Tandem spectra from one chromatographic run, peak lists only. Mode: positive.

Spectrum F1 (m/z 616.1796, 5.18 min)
616.1797:6948
559.1761:1455
558.1661:2295
557.1650:9999
540.0039:3217
499.1714:1066
494.8139:1066
477.9903:1578
477.8436:1455
463.8126:1127
415.9631:1106
413.9779:963
395.9761:1025
393.9675:2583
331.9264:1004
309.9618:1209
304.8666:1025
289.9503:1905
269.9501:1311
246.9842:1066
206.9380:881
189.0470:1066

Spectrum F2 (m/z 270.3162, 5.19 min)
270.3127:7914
268.1007:709
254.2507:1335
235.0656:668
230.1344:810
225.0910:547
198.9334:749
191.1442:709
187.2254:668
186.2214:9999
184.8822:972
174.9008:607
140.0682:627
120.0138:850
114.0888:709
91.0530:506
85.0999:911

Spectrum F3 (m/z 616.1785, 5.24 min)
616.1750:9999
614.1821:1128
558.1647:2680
558.0292:805
557.1616:5742
556.1740:373
555.1483:630
540.0095:738
538.0114:423
510.8243:373
493.9818:398
477.9822:738
476.0030:1461
455.9977:523
354.9237:373
351.9644:382
326.8725:348
291.9477:415
246.9214:564
207.9455:548
166.9196:390
148.9657:357

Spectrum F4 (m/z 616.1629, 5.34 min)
614.1741:3749
613.3569:1348
586.1580:1382
558.1648:4111
558.0226:2960
557.1594:9999
555.1452:1447
554.1362:1217
539.9960:3027
529.0995:1382
527.1542:1283
502.8400:1415
460.7782:1415
457.9820:1480
433.2657:1185
396.8932:1907
386.8577:1348
373.9660:1283
302.8843:1480
288.0084:1217
200.9510:1579
125.9962:1776

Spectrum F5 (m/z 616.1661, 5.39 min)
616.1738:9999
614.1730:808
579.0085:591
572.1478:784
558.1639:2352
557.1570:4257
556.1632:495
543.3065:627
540.0140:1918
458.9706:579
457.9824:1086
444.1986:482
386.0100:615
366.0433:832
353.8543:1025
349.9737:772
322.9725:567
311.9448:651
289.9409:929
214.9153:579
184.0754:507
135.0063:688

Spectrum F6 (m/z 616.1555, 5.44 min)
614.1790:1323
558.1637:1623
557.1679:9999
540.0027:1098
534.7885:512
480.9996:549
455.9850:836
447.2509:624
421.9937:499
419.1614:574
415.9764:711
398.8268:474
373.9324:474
329.9644:499
300.9093:637
277.2129:699
274.9503:549
269.9464:537
250.0063:637
243.0238:687
226.1194:637
208.9667:811

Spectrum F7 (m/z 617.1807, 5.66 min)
617.1789:1185
614.1770:529
558.1687:1122
558.0203:2180
557.1553:1377
541.0114:523
540.0088:9999
477.9917:2040
475.9946:2173
457.9788:796
456.0029:1090
455.9830:924
416.9567:918
413.9726:1058
395.9642:886
393.9678:1205
373.9639:886
353.9536:733
351.9584:650
333.9518:848
331.9575:796
125.9911:1236

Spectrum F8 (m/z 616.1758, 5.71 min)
616.1758:9999
614.1823:2049
572.1479:1048
560.1903:798
559.1801:1705
558.1654:2097
557.1596:6166
554.1558:782
540.0087:2035
529.1698:735
511.2391:1315
498.1524:673
494.0153:892
477.9807:1503
475.9901:1377
473.2830:1627
436.2565:720
435.2516:939
415.9755:1205
269.9461:908
181.0949:845
90.9790:735

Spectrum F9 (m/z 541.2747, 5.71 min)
497.2098:602
496.2808:1058
495.2715:1515
486.2671:785
473.5202:584
470.2472:620
469.2400:638
455.2763:638
454.2658:1332
453.2643:2043
447.7431:1003
436.2514:3247
435.2505:9999
433.2243:675
419.1378:1040
413.2675:1204
406.0046:475
392.2449:675
317.0474:584
302.8829:1186
214.1589:712
158.9573:748

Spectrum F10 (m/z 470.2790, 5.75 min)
465.2548:394
447.2428:345
432.2769:249
431.2763:1238
429.2372:215
414.2697:1543
413.2659:9999
356.2663:763
355.2627:3195

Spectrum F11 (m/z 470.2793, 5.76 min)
465.2498:378
447.2428:286
431.2776:1650
414.2695:1703
413.2665:9999
356.2659:747
355.2635:2741

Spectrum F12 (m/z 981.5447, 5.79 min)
947.5796:242
946.5823:1005
945.5709:1338
534.2511:1159
533.2446:2049
532.2482:2215
531.2458:9999
496.2725:1885
495.2686:7924
475.2977:396
474.2894:1335
473.2888:5268
453.2634:228
436.2507:606
435.2475:1700
355.2671:211

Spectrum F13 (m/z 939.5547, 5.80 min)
939.5576:3689
718.9222:376
714.4186:370
525.2670:566
509.2613:394
508.2776:1213
507.2681:5063
495.2716:3498
491.2567:413
490.2580:3171
489.2536:9999
477.7676:456
473.2943:646
470.2466:456
466.2586:1108
465.2562:2118
459.2486:419
453.2572:640
447.2410:1878
435.2442:1268
430.2450:554
429.2297:967

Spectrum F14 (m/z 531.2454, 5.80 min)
495.2643:2348
475.2928:738
474.2958:2527
473.2881:9999
470.2168:626
465.2522:4340
454.2599:705
453.2670:1588
447.2457:2842
437.2422:671
436.2474:1555
435.2509:5068
432.2933:503
431.2792:895
429.2374:1622
414.2805:1085
413.2666:2707
355.2669:1029
296.0964:481
251.1137:492
194.9440:638
176.1188:470

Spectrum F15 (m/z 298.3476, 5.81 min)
298.3436:9999
198.0480:697
187.2274:3174
187.1775:624
186.2230:8842
164.9235:642
163.0307:734
102.1261:2551

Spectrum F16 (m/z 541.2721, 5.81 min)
515.2719:343
495.2717:1866
473.2832:836
454.2633:1030
453.9200:528
453.2617:3169
450.2036:334
443.7361:502
437.3366:334
437.2561:598
436.2490:1927
435.2455:9999
435.1569:361
428.1933:370
417.2347:572
411.0267:423
409.1815:334
408.1781:334
283.0679:378
212.9504:361
163.0664:616
90.9758:370

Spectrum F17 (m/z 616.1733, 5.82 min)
616.1778:9999
614.1776:1482
574.9633:826
572.1651:1239
558.1764:3576
558.0088:1752
557.1614:5698
540.0073:755
511.2429:1097
499.0053:698
498.1753:798
495.2586:669
473.2830:869
453.2517:826
450.8391:755
425.1614:669
409.8985:798
300.9025:712
271.9340:698
227.9330:769
226.9390:769
107.9677:655

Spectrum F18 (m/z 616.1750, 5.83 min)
616.1767:9999
614.1675:855
589.3160:696
573.1582:479
572.1540:867
558.1673:1778
557.1652:3591
555.1701:593
553.9261:467
550.2190:547
540.0079:1584
529.2538:650
523.2411:650
513.1487:923
494.0052:593
446.1928:662
435.2676:456
415.9864:490
393.9820:718
290.9265:456
290.0108:525
253.1054:547

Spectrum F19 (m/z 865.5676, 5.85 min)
828.7338:758
799.1143:629
733.0760:661
695.1607:613
669.2289:839
601.1907:613
561.1992:629
554.2357:629
533.1406:645
474.2907:3628
473.2887:9999
450.7956:871
436.8589:645
413.2587:1048
373.1819:823
358.1020:645
321.9071:677
309.3682:903
300.8892:790
209.1075:887
181.1388:629
158.9646:903

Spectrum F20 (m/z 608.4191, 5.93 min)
468.2659:375
467.2717:1828
450.2624:568
449.2617:2225
431.2476:1732
412.7737:245
412.2739:480
403.7691:411
403.2649:286
394.2676:353
359.2843:527
358.2844:2447
357.2782:9999
339.2690:586
275.2030:306
221.1546:461
215.1800:290
195.1395:388
189.1647:312
175.1499:256
161.1317:334
149.1331:254

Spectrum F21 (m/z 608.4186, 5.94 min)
468.2769:303
467.2673:1142
450.2549:372
449.2567:2353
432.2566:475
431.2509:1440
421.2775:464
413.2458:381
412.2689:315
403.2697:617
394.2644:294
359.2902:456
358.2839:3278
357.2795:9999
339.2708:282
261.1855:207
247.1690:221
235.1718:352
221.1551:218
175.1484:213

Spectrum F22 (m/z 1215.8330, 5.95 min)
830.5605:529
829.5546:2527
825.5447:1278
824.5442:4831
823.5388:9999
438.2700:234
437.2634:1111
431.2562:904

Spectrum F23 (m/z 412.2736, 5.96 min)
395.2328:1061
359.2885:483
358.2836:2486
357.2784:9999
275.2025:954
261.1867:518
249.1764:560
247.1678:1432
243.2114:448
243.1710:513
235.1700:465
217.1958:418
211.1517:418
209.1500:413
195.1339:642
189.1603:513
182.1226:430
175.1467:413
161.1328:819
135.1154:589
133.0988:430
107.0844:642

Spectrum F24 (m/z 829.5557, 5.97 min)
829.5574:2099
825.5302:370
793.5670:243
762.0743:230
757.5173:337
635.8832:204
635.3602:204
627.3848:200
439.2698:438
438.2727:3318
438.1938:873
437.2628:9999
437.1937:3632
437.1296:209
435.2502:413
416.2871:503
415.2816:1001
376.3444:226
357.2926:268

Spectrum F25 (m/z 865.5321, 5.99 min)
781.0847:364
752.2689:285
614.4078:258
476.2400:1528
475.2379:2944
474.2410:2217
473.2398:9999
472.7402:351
471.2287:602
459.9451:357
455.0161:404
443.2810:278
438.2649:1164
437.2599:1727
436.2529:298
415.2932:377
361.2651:304
172.9928:285
171.0827:291
170.0225:265
82.9444:708
80.9478:2607

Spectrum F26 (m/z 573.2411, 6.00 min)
571.2104:705
545.1455:684
531.1758:1153
529.2078:641
523.2697:748
511.1681:876
506.2738:705
491.2081:534
467.2600:876
466.7382:1068
455.2768:983
452.7376:534
438.2606:3484
438.1993:812
437.2628:9999
431.2466:577
339.2077:983
279.1571:1047
243.1469:961
192.0756:854
118.9714:833
98.0571:726

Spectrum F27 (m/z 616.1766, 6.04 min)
616.1779:9999
614.1940:626
579.1973:749
572.1434:1029
559.1943:604
558.1663:3401
557.1590:6533
555.1743:928
545.1646:559
540.0091:2292
498.1550:1521
477.9911:828
475.9782:615
437.2609:1644
437.1931:570
415.2703:660
395.9596:839
353.9616:593
274.9453:548
203.0672:582
90.9760:548
77.9910:626

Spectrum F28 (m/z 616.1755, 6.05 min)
616.1776:9999
614.1764:958
559.1682:510
558.1577:1351
558.0007:523
557.1626:3593
540.0123:734
501.3944:435
498.1521:482
477.9861:401
476.0178:353
470.1231:632
457.9751:482
455.9939:428
437.2557:469
309.9582:740
284.9247:340
272.9408:401
239.0278:346
197.0534:346
158.9677:394
128.9513:516

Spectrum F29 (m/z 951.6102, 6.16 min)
844.6810:1041
793.4089:1244
746.8140:814
730.0496:1402
683.2491:814
677.2042:792
662.8318:769
611.2150:746
610.2129:814
578.2761:814
565.1826:837
554.9664:1063
530.8287:1041
489.3184:905
488.3033:3100
487.3106:9999
432.2633:837
431.2390:769
366.1866:882
325.1755:792
226.9521:1720
210.0569:973

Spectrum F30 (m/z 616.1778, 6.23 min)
616.1760:9999
614.1735:582
574.1809:347
558.1634:1214
557.1633:5790
555.1783:806
540.0135:948
532.8365:279
499.1672:304
484.2213:428
477.9971:334
432.8711:297
396.9570:304
288.9982:310
267.0997:285
242.9494:310
220.9285:304
215.0334:285
193.0499:372
181.1241:285
140.0677:266
129.1024:266

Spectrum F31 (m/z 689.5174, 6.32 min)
689.5187:9999
665.1652:704
650.1403:722
646.3525:845
616.1855:722
556.0508:704
543.7093:669
400.9063:704
353.1933:633
352.9020:651
316.8953:687
259.0163:828
252.0691:616
246.1435:845
227.1813:651
226.9445:687
216.9244:1795
198.9023:616
176.9623:722
158.9655:1409
120.9860:1338
80.9450:722

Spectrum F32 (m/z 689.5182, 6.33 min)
689.5187:9999
650.9595:408
644.3100:431
498.6975:528
464.9098:480
410.0574:539
405.0540:707
399.1878:503
379.9917:551
377.2509:587
355.2585:587
349.1905:551
323.2381:396
316.1535:600
280.8920:576
245.1045:420
226.9504:612
226.8793:408
216.9253:803
135.0037:695
128.9573:875
90.9785:731

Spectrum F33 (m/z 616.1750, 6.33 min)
616.1750:9999
614.1838:1100
560.1669:252
559.1801:404
558.1681:1697
558.0141:538
557.1619:5209
556.1725:784
544.1782:339
540.0031:889
500.2704:310
477.9960:292
457.9871:263
375.9747:257
351.9648:263
269.9383:246
232.8905:269
226.9569:334
204.0701:310
168.0027:234
158.9717:252
140.0712:275

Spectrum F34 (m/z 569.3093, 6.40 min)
524.3046:332
523.3049:1352
501.3240:493
500.1553:231
454.2406:246
454.2081:201
453.2597:2459
436.2467:1579
435.2494:9999
431.2844:407
414.2688:277
369.1864:226
348.8129:201
343.2320:201
233.2372:206
184.8900:377
158.9633:302
90.9777:241

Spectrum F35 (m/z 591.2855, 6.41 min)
591.2870:847
588.4026:791
568.2397:753
525.3023:847
523.2999:3427
454.2552:734
453.2589:4746
437.2620:1149
436.2508:1940
435.2458:9999
420.1800:904
417.2353:1092
405.1916:715
400.2214:942
355.1924:715
354.1888:753
255.8859:734
251.1262:1036
233.1704:697
173.0251:810
158.9669:847
110.0726:961

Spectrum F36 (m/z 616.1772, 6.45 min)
616.1763:9999
614.1804:1119
559.1684:559
558.1666:2558
557.1622:4306
555.1682:594
540.0188:895
526.3604:392
499.1531:357
498.1604:895
493.9935:301
435.2521:503
431.2207:329
386.8800:329
333.9585:413
311.0724:413
306.8635:343
287.9510:343
275.1526:406
241.1069:350
221.0400:420
128.9515:434

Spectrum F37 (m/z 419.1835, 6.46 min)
419.1820:9999
417.2978:438
417.2568:412
375.2968:632
321.1504:451
320.8897:606
285.1583:387
285.1195:915
255.2126:425
221.0556:580
216.9214:464
203.0440:528
184.8893:1584
149.0204:283
146.9818:1199
90.9758:580
80.9481:902

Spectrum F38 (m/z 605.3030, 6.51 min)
549.3010:560
538.3295:904
537.3133:1119
491.4890:588
454.2631:861
453.2586:4045
441.2901:502
436.2552:4404
435.2515:9999
413.2767:617
389.2707:560
342.2202:516
336.9279:703
279.1630:660
268.0687:560
226.9458:502
221.1140:560
216.9265:473
214.0905:703
200.9504:2553
158.9620:703
133.9812:531

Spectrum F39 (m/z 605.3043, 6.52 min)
549.4650:544
548.3791:559
539.2083:589
537.3259:906
503.2615:846
479.2787:801
477.2483:604
453.2590:3564
436.2541:5136
436.1598:680
435.2484:9999
434.9443:740
419.2410:634
322.1547:574
252.8743:1193
231.1396:725
226.9564:604
200.9512:1465
176.1982:665
175.1471:755
147.0416:710
121.1030:1012

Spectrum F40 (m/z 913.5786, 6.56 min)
481.2786:483
480.2768:2839
479.2746:9999
457.2913:360
420.2573:1267
419.2540:5854

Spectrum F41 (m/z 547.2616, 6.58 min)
547.2553:277
544.4586:385
497.2783:362
480.2721:462
479.2745:1617
439.2828:262
437.2592:393
421.2610:277
420.2543:1826
419.2528:9999
419.0857:262
402.2485:285
384.8591:354
375.8390:262
337.1223:262
293.9114:308
281.1198:316
188.0729:323
185.8833:285
184.8864:401
132.1007:308
90.9738:524

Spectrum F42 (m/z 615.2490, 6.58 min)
613.3405:389
602.4677:538
570.2397:458
559.1686:801
558.1670:4506
557.1656:9999
555.1656:801
543.1506:583
482.7863:435
480.2668:400
479.2768:2459
420.2545:1144
419.2564:9394
352.8075:469
334.2376:446
312.2847:389
302.3079:458
272.1574:446
200.9597:389
193.1196:435
180.0852:458
90.9796:641

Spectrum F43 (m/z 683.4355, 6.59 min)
683.4326:9999
594.1641:409
578.1671:502
549.2617:707
547.2704:1033
521.1431:372
481.2881:400
480.6592:521
480.2747:595
479.2708:4130
420.2574:409
419.2529:3310
407.1495:391
355.1218:372
349.1347:484
345.2381:437
320.8630:726
304.8495:363
285.0138:698
226.9581:567
184.8916:632
128.9535:781

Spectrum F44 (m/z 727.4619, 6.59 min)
727.4598:9999
685.4380:676
605.2453:695
517.3001:734
493.2640:637
479.2889:792
456.9277:618
456.2352:810
432.8000:656
424.7690:637
388.8482:656
377.2431:618
320.8719:1640
318.8648:656
315.1901:1042
290.9617:656
282.2075:656
242.9365:734
226.9526:926
200.9530:1023
174.9539:676
166.9939:1004

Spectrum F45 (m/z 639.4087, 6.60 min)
639.4084:9999
637.1072:704
636.4478:718
581.1529:479
579.4474:521
553.2766:662
530.1411:507
500.1229:535
498.2335:563
497.2300:633
419.2510:465
366.9373:620
331.1827:437
329.8234:591
309.1877:451
235.9296:451
231.0595:535
227.9533:437
226.8798:718
200.9483:479
193.1076:563
128.9526:493

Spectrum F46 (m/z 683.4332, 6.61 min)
683.4298:9999
656.1896:951
594.1708:1493
547.2814:1045
479.2748:2070
437.2619:746
420.2588:2593
420.2267:746
419.2552:1847
413.2247:690
395.2515:895
367.1524:784
355.2603:690
355.0624:784
341.0349:1138
216.9177:1045
209.0323:690
173.1187:1045
128.9406:727
117.0919:1455
109.0679:765
90.9799:1157

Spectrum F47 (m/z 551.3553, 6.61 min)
551.3550:9999
549.3073:752
548.8491:305
548.4966:305
547.4859:376
512.9961:296
484.2317:323
481.2735:511
432.9510:314
421.2575:1210
420.2452:1003
419.2646:394
418.9178:421
413.2681:331
366.1691:412
322.9244:394
315.1052:296
287.1455:323
218.0690:358
211.1488:466
210.9933:439
120.9718:314

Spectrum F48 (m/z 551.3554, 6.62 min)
551.3568:9999
535.3227:370
512.4594:418
486.1766:304
479.6767:304
467.3033:332
446.2904:389
435.2449:313
420.2551:1045
416.2430:351
414.1590:294
394.2082:275
356.1205:313
345.2427:636
275.0513:351
230.9089:389
227.1700:285
217.9256:304
186.0835:332
174.9514:285
135.0015:418
82.9424:294

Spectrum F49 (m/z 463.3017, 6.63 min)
463.3036:9999
461.3255:372
461.2458:507
339.2003:338
322.8481:473
270.0809:591
185.8924:642
160.1299:439
137.0580:997
111.0448:490
94.0315:997
83.0599:709
81.0682:591

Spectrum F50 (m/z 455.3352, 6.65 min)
455.3311:9999
453.7860:799
453.3134:721
453.2278:429
415.2921:955
409.4619:468
399.2845:663
397.2773:1365
381.3328:799
357.2755:682
340.3249:448
320.8573:780
315.1884:1111
221.0960:721
209.0787:604
184.8907:2534
182.8943:585
175.1476:897
120.9847:799
91.0213:643

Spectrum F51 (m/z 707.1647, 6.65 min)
707.1588:9999
627.1605:914
602.1846:938
572.3268:987
571.1070:1136
569.2324:1852
522.1436:1308
469.1009:864
437.2654:864
437.2069:1900
380.9836:1012
368.8772:1037
367.1888:1308
347.2388:938
347.0338:1062
336.9254:963
294.9373:1357
268.9528:1284
234.1341:1185
226.9618:1037
200.9467:1210
184.0779:1605

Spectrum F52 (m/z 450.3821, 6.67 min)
448.1771:4594
408.1422:3513
403.1907:3242
393.2286:3242
381.3237:5493
357.2789:6215
352.9115:2883
335.0609:1892
317.2073:9999
315.1907:3964
284.8519:2162
215.1741:3332
184.8889:4504
176.0665:2702
159.1181:4414
158.9626:3513
138.0998:3784
128.9513:7655

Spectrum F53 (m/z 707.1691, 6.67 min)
707.1674:9999
705.5097:538
705.2133:752
680.1475:876
676.1885:845
582.8952:768
526.1226:752
515.1805:722
502.1764:538
445.3536:584
435.9216:614
386.9031:722
377.2469:784
364.8749:630
363.9388:538
265.9315:568
255.9995:568
232.9087:691
226.9543:1936
225.0661:676
200.9536:1337
184.0799:860

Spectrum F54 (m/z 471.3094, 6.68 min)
471.3049:9999
468.4221:917
463.3814:519
415.3134:674
413.2566:657
403.2816:398
402.8441:484
399.2794:484
398.2618:1592
397.2704:8666
392.4393:831
299.2586:623
296.9850:588
286.8097:484
230.2449:554
213.2366:934
200.9500:3755
162.9412:536
155.0066:674
128.9561:640
102.0561:554
90.9742:848

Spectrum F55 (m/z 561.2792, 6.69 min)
559.3386:466
536.1033:466
515.1964:410
494.2908:643
493.2902:942
436.2444:432
420.2578:1363
419.2540:9999
400.1669:388
377.2550:443
312.8386:432
278.1467:388
262.8701:488
244.1287:366
220.9597:399
218.9196:554
217.0821:477
216.9255:410
191.1068:543
184.8911:765
158.9614:488
128.0619:521

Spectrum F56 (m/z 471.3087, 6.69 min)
471.3095:9999
469.3528:305
459.4641:373
400.0424:305
399.2786:475
398.2724:2197
397.2731:6650
397.2087:297
396.1664:365
303.8564:348
303.0912:314
282.2477:348
230.2441:305
224.8753:331
217.1836:356
213.2370:534
212.2322:500
200.9530:1034
184.8896:305
171.0086:382
128.9560:746
98.9832:416

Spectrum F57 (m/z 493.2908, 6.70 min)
420.2571:2605
419.2531:9999
381.0906:892
300.2621:801
292.2361:565
271.3276:838
227.8791:911
216.9289:565
194.9968:692
185.8873:528
184.8923:1366
161.0218:801
82.0260:801

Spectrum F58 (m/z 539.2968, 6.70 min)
537.2420:290
494.3074:246
493.2983:2137
471.3124:357
435.2453:439
421.2537:439
420.2614:2368
419.2539:9999
401.2300:313
298.9809:328
238.9297:261
229.0516:320
223.0642:387
201.9559:663
200.9531:2844
200.1400:246
196.9780:477
182.9016:268
140.9587:253
128.9532:246
119.0063:395
90.9753:253

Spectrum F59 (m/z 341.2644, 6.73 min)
341.2690:9999
339.3420:914
303.2980:889
255.2443:839
209.2073:666
207.1931:914
203.0638:987
197.1282:889
165.0534:691
163.1446:790
149.1307:790
140.1095:914
137.1344:1037
125.0917:963
111.0799:864
101.0785:815
98.1059:963
94.0761:716
86.0979:1185
86.0636:1136
83.0865:1506
80.9486:839

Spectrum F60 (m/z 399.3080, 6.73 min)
399.3060:9999
397.2929:879
371.7299:1089
284.1330:617
275.1844:512
268.9767:696
262.8690:525
233.0774:485
231.1732:407
184.8905:551
174.9932:499
153.0880:656
128.9525:590
90.9817:381

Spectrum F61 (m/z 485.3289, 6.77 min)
483.3106:1520
438.2605:735
437.2620:2108
409.1427:907
400.2533:931
398.2793:2695
397.2701:9999
370.9532:833
315.1572:907
295.1371:784
284.8143:1422
283.2648:931
277.1523:907
240.2391:931
228.2275:907
217.0415:1225
216.9171:1544
213.0117:784
205.0607:1250
184.8904:907
164.0319:809
152.1206:931

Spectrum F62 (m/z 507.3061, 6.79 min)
507.3005:1029
437.2615:246
421.2580:234
420.2599:2805
419.2536:9999
417.2228:222
283.2632:409
184.8898:282
134.0272:207

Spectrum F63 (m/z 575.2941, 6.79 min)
508.3078:851
507.3096:1417
421.2599:340
420.2542:2335
419.2534:9999

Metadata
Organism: Catabacter hongkongensis
Instrument: maXis
Sample: material: bacterial culture; strain: Catabacter hongkongensis AB8_9; medium: reinforced clostridial medium with bile salts; extract: methanol; time: 72 h anaerobic incubation; method: polar C18 reverse phase, positive ESI, maXis Q-ToF
Dataset: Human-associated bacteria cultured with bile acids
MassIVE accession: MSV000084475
